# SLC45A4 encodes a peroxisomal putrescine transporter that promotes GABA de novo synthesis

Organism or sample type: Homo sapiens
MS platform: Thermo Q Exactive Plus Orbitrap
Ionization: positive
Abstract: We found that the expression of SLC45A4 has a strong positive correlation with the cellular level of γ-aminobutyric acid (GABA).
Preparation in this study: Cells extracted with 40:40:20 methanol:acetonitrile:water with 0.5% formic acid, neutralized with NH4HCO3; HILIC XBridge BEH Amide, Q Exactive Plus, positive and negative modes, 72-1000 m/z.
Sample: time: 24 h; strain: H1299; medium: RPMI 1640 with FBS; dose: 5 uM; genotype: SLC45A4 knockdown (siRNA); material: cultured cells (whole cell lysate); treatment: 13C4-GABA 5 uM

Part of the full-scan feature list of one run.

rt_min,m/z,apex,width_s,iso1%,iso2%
6.52,251.952,1.1e5,3,-,-
6.52,544.906,1.1e5,2,-,-
6.52,331.208,1.0e5,5,-,-
6.52,400.902,1.0e5,3,-,-
6.52,626.908,9.4e4,2,-,-
6.52,261.131,9.0e4,4,-,-
6.52,212.935,7.5e4,2,-,-
6.52,402.882,7.3e4,2,-,-
6.52,229.962,6.8e4,2,-,-
6.52,465.206,6.3e4,2,-,-
6.52,207.989,6.0e4,3,-,-
6.52,338.107,5.5e4,2,-,-
6.52,378.921,2.7e5,3,-,-
6.52,246.036,1.4e5,2,-,-
6.52,680.978,1.1e5,1,-,-
6.52,140.068,1.1e5,2,-,-
6.52,188.953,1.0e5,3,-,-
6.52,346.989,1.0e5,2,-,-
6.52,482.905,1.0e5,2,-,-
6.52,572.943,8.7e4,2,-,-
6.52,428.991,8.1e4,3,-,-
6.52,616.933,6.5e4,2,-,-
6.53,412.971,2.6e5,20,-,-
6.53,542.926,2.4e5,3,-,-
6.53,492.907,1.7e5,2,-,-
6.53,728.913,1.4e5,5,-,-
6.53,408.308,1.3e5,7,-,-
6.53,602.947,1.1e5,3,-,-
6.53,574.910,1.1e5,2,-,-
6.53,564.909,1.1e5,2,-,-
6.53,216.117,1.0e5,3,-,-
6.53,495.011,1.0e5,6,-,-
6.53,250.177,9.8e4,3,-,-
6.53,366.139,8.9e4,3,-,-
6.53,600.921,7.6e4,2,-,-
6.53,225.109,5.8e4,2,-,-
6.53,520.945,2.4e5,4,-,-
6.53,588.941,1.7e5,2,-,-
6.53,186.915,1.3e5,4,-,-
6.53,554.942,1.2e5,3,-,-
6.53,641.923,1.2e5,2,-,-
6.53,723.925,1.0e5,2,-,-
6.53,368.951,8.3e4,2,-,-
6.53,211.960,6.5e4,2,-,-
6.54,107.967,2.0e5,28,-,-
6.54,820.916,1.8e5,5,-,-
6.54,870.936,1.5e5,2,-,-
6.54,670.943,1.5e5,2,-,-
6.54,547.940,1.4e5,3,-,-
6.54,788.934,1.4e5,4,-,-
6.54,636.944,9.1e4,2,-,-
6.54,802.920,8.8e4,2,-,-
6.54,472.939,8.6e4,3,-,-
6.54,615.957,7.8e4,2,-,-
6.54,580.958,1.6e5,2,-,-
6.54,809.936,1.4e5,11,-,-
6.54,727.436,1.4e5,3,-,-
6.54,682.925,1.3e5,2,-,-
6.54,377.945,1.2e5,3,-,-
6.54,686.923,1.1e5,3,-,-
6.54,608.935,1.1e5,2,-,-
6.54,576.017,8.0e4,2,-,-
6.55,629.942,2.4e5,4,-,-
6.55,494.974,1.7e5,18,-,-
6.55,576.979,1.1e5,3,-,-
6.55,615.910,2.5e5,3,-,-
6.55,612.983,2.0e5,5,-,-
6.55,551.938,1.9e5,4,-,-
6.55,494.958,1.5e5,3,-,-
6.55,533.908,1.5e5,3,-,-
6.55,646.911,1.5e5,3,-,-
6.55,861.918,1.4e5,3,-,-
6.55,645.433,1.4e5,3,-,-
6.55,281.951,1.3e5,5,-,-
6.55,891.440,1.3e5,4,-,-
6.55,244.954,1.2e5,13,-,-
6.55,752.946,1.2e5,4,-,-
6.55,524.480,1.2e5,2,-,-
6.56,647.484,1.2e5,2,-,-
6.56,268.861,9.0e4,4,-,-
6.56,104.959,1.6e5,4,-,-
6.56,755.998,1.2e5,2,-,-
6.56,604.922,9.4e4,4,-,-
6.56,430.979,7.7e4,5,-,-
6.57,518.989,1.6e5,10,-,-
6.57,779.916,1.6e5,4,-,-
6.57,352.959,1.0e5,6,-,-
6.57,193.131,1.0e5,8,-,-
6.57,837.999,9.7e4,6,-,-
6.57,179.064,9.5e4,2,-,-
6.57,625.943,2.2e5,3,-,-
6.57,934.965,2.1e5,9,-,-
6.57,540.972,2.1e5,9,-,-
6.57,769.986,2.0e5,6,-,-
6.57,902.920,1.9e5,4,-,-
6.57,502.939,1.8e5,12,-,-
6.57,807.489,1.6e5,7,-,-
6.57,606.483,1.5e5,8,-,-
6.58,622.975,2.5e5,6,-,-
6.58,748.947,2.4e5,8,-,-
6.58,269.137,2.0e5,4,-,-
6.58,556.991,1.9e5,4,-,-
6.58,502.995,1.9e5,5,-,-
6.58,599.992,1.8e5,9,-,-
6.58,594.001,1.7e5,7,-,-
6.58,486.974,1.6e5,9,-,-
6.58,739.020,1.5e5,5,-,-
6.58,970.992,1.4e5,5,-,-
6.58,713.507,1.4e5,8,-,-
6.58,802.516,2.6e5,5,-,-
6.58,680.990,2.4e5,9,-,-
6.58,354.008,2.4e5,7,-,-
6.58,993.006,2.3e5,4,-,-
6.58,704.979,2.2e5,7,-,-
6.58,814.996,2.0e5,4,-,-
6.58,420.993,1.6e5,8,-,-
6.58,762.982,1.6e5,13,-,-
6.58,610.493,1.5e5,3,-,-
6.58,528.477,1.4e5,3,-,-
6.58,793.947,1.3e5,3,-,-
6.58,889.491,1.3e5,5,-,-
6.59,826.979,2.6e5,4,-,-
6.59,931.939,2.5e5,7,-,-
6.59,920.460,2.1e5,8,-,-
6.59,766.488,2.0e5,6,-,-
6.59,725.487,2.0e5,5,-,-
6.59,770.488,1.2e5,3,-,-
6.59,925.520,1.9e5,4,-,-
6.59,884.519,1.7e5,6,-,-
6.59,795.509,1.4e5,3,-,-
6.59,745.611,1.2e5,12,-,-
6.59,383.143,1.0e5,2,-,-
6.60,666.000,2.6e5,7,-,-
6.60,843.518,2.4e5,5,-,-
6.60,822.968,2.3e5,3,-,-
6.60,684.486,2.3e5,6,-,-
6.60,919.002,1.7e5,9,-,-
6.60,787.957,1.6e5,11,-,-
6.60,900.971,1.5e5,9,-,-
6.60,674.941,1.5e5,6,-,-
6.60,346.988,1.0e5,4,-,-
6.60,941.972,2.6e5,4,-,-
6.60,643.485,2.4e5,5,-,-
6.60,404.973,2.4e5,6,-,-
6.60,859.969,2.3e5,7,-,-
6.60,966.020,1.8e5,6,-,-
6.60,478.978,1.7e5,6,-,-
6.60,810.987,1.5e5,5,-,-
6.60,851.988,1.5e5,6,-,-
6.60,573.463,1.4e5,4,-,-
6.60,189.970,1.4e5,19,-,-
6.60,190.002,1.3e5,8,-,-
6.61,978.000,2.5e5,4,65,-
6.61,330.968,2.5e5,18,-,-
6.61,740.965,2.4e5,10,-,-
6.61,717.005,2.3e5,7,-,-
6.61,758.005,1.8e5,7,-,-
6.61,569.968,1.7e5,6,-,-
6.61,786.984,1.7e5,4,-,-
6.61,916.951,1.4e5,4,-,-
6.61,469.448,1.2e5,5,-,-
6.61,580.973,2.6e5,6,-,-
6.61,949.482,2.5e5,6,-,-
6.61,676.004,2.2e5,6,-,-
6.61,271.972,2.0e5,12,-,-
6.61,565.482,2.0e5,9,-,-
6.61,789.947,1.8e5,7,-,-
6.61,937.499,1.8e5,6,-,-
6.61,877.011,1.7e5,5,-,-
6.61,830.004,1.7e5,7,-,-
6.61,838.960,1.6e5,4,-,-
6.61,982.973,1.5e5,6,-,-
6.61,844.983,1.3e5,3,-,-
6.61,600.017,1.3e5,4,-,-
6.61,892.990,1.1e5,3,-,-
6.62,227.125,2.7e5,9,-,-
6.62,929.992,2.6e5,2,-,-
6.62,896.500,2.4e5,4,-,-
6.62,860.961,2.0e5,9,-,-
6.62,836.008,1.9e5,5,-,-
6.62,672.506,1.9e5,4,-,-
6.62,271.980,1.8e5,13,-,-
6.62,727.929,1.6e5,9,-,-
6.62,908.980,1.2e5,2,-,-
6.62,699.965,2.6e5,4,-,-
6.62,322.970,2.4e5,10,-,-
6.62,830.949,2.1e5,9,-,-
6.62,961.462,1.8e5,8,-,-
6.62,584.976,1.5e5,17,-,-
6.62,655.465,1.4e5,9,-,-
6.62,912.950,1.3e5,4,-,-
6.62,953.951,1.3e5,5,-,-
6.62,360.179,1.0e5,3,-,-
6.63,187.077,2.3e5,4,-,-
6.63,132.003,2.2e5,11,-,-
6.63,707.946,2.2e5,10,-,-
6.63,888.990,2.0e5,6,-,-
6.63,635.002,1.9e5,6,-,-
6.63,123.003,1.9e5,9,-,-
6.63,458.969,1.6e5,10,-,-
6.63,524.480,1.2e5,5,-,-
6.63,75.009,9.7e4,6,-,-
6.63,809.438,2.1e5,6,-,-
6.63,778.469,1.7e5,6,-,-
6.63,556.510,1.6e5,6,-,-
6.63,556.992,1.3e5,5,-,-
6.64,578.960,2.6e5,14,-,-
6.64,520.968,1.5e5,4,-,-
6.64,660.962,1.4e5,14,-,-
6.64,768.437,1.8e5,10,-,-
6.64,891.440,1.2e5,2,-,-
6.64,353.975,1.1e5,4,-,-
6.66,592.452,2.6e5,12,-,-
6.66,494.014,1.6e5,16,-,-
6.66,863.970,1.6e5,4,-,-
6.66,942.963,1.3e5,8,-,-
6.66,104.924,9.7e4,6,-,-
6.66,779.915,2.0e5,4,-,-
6.66,674.940,1.9e5,6,-,-
6.66,608.935,1.7e5,6,-,-
6.66,543.941,1.5e5,12,-,-
6.66,810.915,1.3e5,7,-,-
6.66,163.133,1.1e5,58,-,-
6.66,346.989,1.1e5,9,-,-
6.66,256.962,1.0e5,9,-,-
6.66,742.966,9.9e4,3,-,-
6.67,498.955,2.6e5,8,-,-
6.67,584.941,2.3e5,3,-,-
6.67,781.967,2.3e5,2,-,-
6.67,228.992,2.3e5,15,-,-
6.67,657.017,2.2e5,12,-,-
6.67,494.958,1.6e5,8,-,-
6.67,902.919,1.6e5,6,-,-
6.67,739.021,1.5e5,4,-,-
6.67,392.287,7.3e4,4,-,-
6.67,576.959,2.7e5,12,-,-
6.67,580.957,2.0e5,6,-,-
6.67,629.942,1.9e5,7,-,-
6.67,727.436,1.8e5,7,-,-
6.67,943.920,1.6e5,6,-,-
6.67,645.433,1.3e5,7,-,-
6.67,552.438,1.2e5,4,-,-
6.67,802.919,1.2e5,7,-,-
6.68,697.913,2.1e5,4,-,-
6.68,186.914,1.9e5,6,-,-
6.68,641.923,1.5e5,5,-,-
6.68,861.918,1.5e5,5,-,-
6.68,719.926,1.3e5,5,-,-
6.68,105.061,9.6e4,6,-,-
6.68,656.912,2.0e5,4,-,-
6.68,510.936,2.0e5,9,-,-
6.68,592.938,1.6e5,13,-,-
6.68,348.977,1.5e5,8,-,-
6.68,832.897,1.1e5,6,-,-
6.68,308.990,7.1e4,3,-,-
6.69,711.945,2.0e5,4,-,-
6.69,686.434,1.9e5,11,-,-
6.69,187.075,1.5e5,5,-,-
6.69,793.947,1.4e5,4,-,-
6.69,536.461,1.3e5,4,-,-
6.69,269.136,1.2e5,5,-,-
6.69,883.931,1.1e5,3,-,-
6.69,526.932,1.0e5,6,-,-
6.69,377.945,9.4e4,10,-,-
6.69,510.448,2.6e5,13,-,-
6.69,686.922,2.1e5,7,-,-
6.69,591.995,1.9e5,12,-,-
6.69,723.926,1.8e5,5,-,-
6.69,646.911,1.6e5,7,-,-
6.69,576.017,1.1e5,5,-,-
6.69,694.904,1.1e5,4,-,-
6.69,615.957,1.0e5,5,-,-
6.69,690.938,9.7e4,7,-,-
6.69,444.959,9.1e4,6,-,-
6.69,764.926,9.1e4,5,-,-
6.69,75.009,6.8e4,2,-,-
6.70,788.934,2.4e5,6,-,-
6.70,670.944,2.0e5,5,-,-
6.70,266.974,1.6e5,21,-,-
6.70,413.007,1.6e5,10,-,-
6.70,952.939,1.4e5,3,-,-
6.70,366.139,1.0e5,9,-,-
6.70,588.941,2.0e5,9,-,-
6.70,574.910,1.6e5,6,-,-
6.70,705.955,1.5e5,13,-,-
6.71,460.923,2.5e5,7,-,-
6.71,738.914,2.4e5,6,-,-
6.71,362.956,1.9e5,12,-,-
6.71,728.913,1.6e5,7,-,-
6.71,626.908,1.6e5,6,-,-
6.71,750.894,1.4e5,6,-,-
6.71,551.937,2.2e5,7,-,-
6.71,492.907,1.9e5,7,-,-
6.71,615.910,1.7e5,8,-,-
6.71,682.924,1.6e5,7,-,-
6.71,586.889,1.3e5,5,-,-
6.71,870.936,1.3e5,7,-,-
6.71,186.915,1.3e5,5,-,-
6.71,268.860,1.0e5,4,-,-
6.71,302.144,9.5e4,5,-,-
6.71,190.002,8.3e4,5,-,-
6.71,648.890,8.1e4,2,-,-
6.72,602.947,1.5e5,6,-,-
6.72,248.966,1.4e5,10,-,-
6.72,481.915,1.3e5,4,-,-
6.72,79.022,1.2e5,5,-,-
6.72,600.921,1.1e5,5,-,-
6.72,252.928,8.5e4,7,-,-
6.72,668.892,6.9e4,2,-,-
6.72,548.982,6.2e4,4,-,-
6.72,547.940,2.3e5,6,-,-
6.72,104.960,1.9e5,4,-,-
6.72,604.920,1.9e5,7,-,-
6.72,533.908,1.8e5,5,-,-
6.72,720.917,1.7e5,5,-,-
6.72,250.177,1.3e5,9,-,-
6.72,363.954,1.1e5,8,-,-
6.72,261.130,1.1e5,13,-,-
6.72,368.950,9.4e4,5,-,-
6.72,518.919,8.1e4,3,-,-
6.72,269.208,8.1e4,9,-,-
6.73,438.942,1.7e5,7,-,-
6.73,281.951,1.4e5,14,-,-
6.73,482.905,1.2e5,6,-,-
6.73,438.916,1.1e5,6,-,-
6.73,872.915,9.5e4,3,-,-
6.73,288.030,8.0e4,4,-,-
6.73,511.926,7.7e4,2,-,-
6.73,790.912,7.2e4,2,-,-
6.73,506.939,1.8e5,6,-,-
6.73,236.933,1.1e5,4,-,-
6.73,428.992,9.6e4,4,-,-
6.73,559.921,9.2e4,2,-,-
6.73,474.909,8.3e4,4,-,-
6.73,303.977,5.8e4,7,-,-
6.74,412.011,2.4e5,18,-,-
6.74,638.914,1.2e5,6,-,-
6.74,282.949,1.1e5,7,-,-
6.74,490.940,1.0e5,7,-,-
6.74,430.979,9.6e4,7,-,-
6.74,616.933,8.4e4,4,-,-
6.74,484.884,7.0e4,3,-,-
6.74,225.109,7.0e4,10,-,-
6.74,400.902,1.3e5,7,-,-
6.74,708.910,1.3e5,4,-,-
6.74,393.297,1.0e5,9,-,-
6.74,212.935,1.0e5,7,-,-
6.74,193.131,7.0e4,8,-,-
6.74,229.962,6.7e4,7,-,-
6.74,285.975,5.3e4,3,-,-
6.75,522.924,1.7e5,7,-,-
6.75,413.265,1.5e5,21,-,-
6.75,313.234,1.3e5,10,-,-
6.75,364.952,8.1e4,3,-,-
6.75,390.935,5.6e4,1,-,-
6.75,308.990,5.5e4,2,-,-
6.75,451.001,5.4e4,3,-,-
6.75,534.930,4.6e4,3,-,-
6.75,464.882,4.1e4,3,-,-
6.75,318.900,2.6e5,6,-,-
6.75,544.905,1.3e5,5,-,-
6.75,598.975,1.0e5,3,-,-
6.75,556.912,1.0e5,6,-,-
6.75,356.913,8.7e4,5,-,-
6.75,434.970,8.0e4,3,-,-
6.75,402.882,6.7e4,5,-,-
6.76,274.910,2.6e5,6,-,-
6.76,408.308,2.0e5,14,-,-
6.76,380.900,1.8e5,6,-,-
6.76,208.025,1.5e5,25,-,-
6.76,105.027,1.5e5,6,-,-
6.76,510.969,1.2e5,10,-,-
6.76,462.902,1.2e5,6,-,-
6.76,572.942,8.6e4,4,-,-
6.76,187.077,7.4e4,3,-,-
6.76,486.995,5.1e4,4,-,-
6.76,248.004,2.6e5,13,-,-
6.76,631.058,9.2e4,3,-,-
6.76,211.960,7.0e4,5,-,-
6.76,295.934,6.8e4,4,-,-
6.76,183.011,6.1e4,4,-,-
6.77,399.177,9.5e4,5,-,-
6.77,655.018,8.7e4,4,-,-
6.77,492.993,7.6e4,4,-,-
6.77,526.882,6.8e4,4,-,-
6.77,549.055,2.1e5,4,-,-
6.77,420.970,1.9e5,10,-,-
6.77,233.078,1.9e5,13,-,-
6.77,298.024,1.4e5,5,-,-
6.77,274.936,1.2e5,8,-,-
6.77,104.959,1.2e5,3,-,-
6.77,408.938,9.3e4,5,-,-
6.77,574.995,7.4e4,3,-,-
6.77,576.976,5.6e4,6,-,-
6.77,658.978,5.5e4,2,-,-
6.78,144.985,2.5e5,3,-,-
6.78,551.036,1.7e5,3,-,-
6.78,491.014,1.4e5,4,-,-
6.78,573.017,1.4e5,4,-,-
6.78,239.977,1.2e5,21,-,-
